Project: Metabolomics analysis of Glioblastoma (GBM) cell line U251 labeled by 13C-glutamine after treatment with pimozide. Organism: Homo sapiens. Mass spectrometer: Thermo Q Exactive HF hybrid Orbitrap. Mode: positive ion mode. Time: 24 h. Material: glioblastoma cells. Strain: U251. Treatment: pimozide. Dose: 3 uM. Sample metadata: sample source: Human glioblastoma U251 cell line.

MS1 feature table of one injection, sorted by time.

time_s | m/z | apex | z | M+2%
565 | 149.059 | 3.8e5 | - | -
565 | 131.049 | 6.5e5 | 1 | -
565 | 264.054 | 3.5e5 | - | -
565 | 104.057 | 2.6e5 | - | -
565 | 204.042 | 3.8e5 | - | -
566 | 107.049 | 4.1e5 | - | -
566 | 158.996 | 4.2e5 | - | -
566 | 415.166 | 2.5e5 | 1 | -
566 | 91.054 | 2.4e5 | - | -
567 | 357.151 | 3.7e5 | - | -
567 | 375.141 | 1.8e5 | - | -
567 | 278.159 | 2.3e5 | - | -
567 | 267.120 | 2.8e5 | - | -
568 | 174.149 | 2.3e5 | - | -
569 | 100.075 | 7.3e5 | - | -
570 | 157.141 | 2.3e5 | - | -
571 | 181.028 | 1.6e5 | - | -
572 | 218.033 | 2.9e5 | - | -
575 | 320.096 | 2.6e5 | - | -
578 | 168.123 | 8.2e5 | - | -
578 | 189.052 | 2.1e5 | - | -
579 | 174.160 | 1.5e5 | - | -
580 | 200.023 | 6.8e5 | - | -
580 | 177.007 | 4.6e5 | - | -
580 | 116.986 | 3.2e5 | - | -
580 | 158.012 | 4.6e5 | - | -
581 | 272.078 | 1.7e5 | - | -
581 | 160.075 | 2.0e5 | - | -
582 | 100.075 | 4.1e5 | - | -
583 | 130.134 | 6.4e5 | - | -
584 | 137.096 | 3.6e5 | - | -
587 | 159.970 | 4.5e5 | - | -
588 | 199.001 | 1.2e6 | 1 | 40
588 | 177.980 | 2.3e5 | - | -
588 | 130.159 | 1.2e6 | - | -
588 | 157.974 | 1.1e6 | 1 | -
588 | 175.985 | 5.9e5 | 1 | -
591 | 240.102 | 1.8e5 | - | -
593 | 295.114 | 1.5e5 | - | -
597 | 295.128 | 1.7e5 | - | -
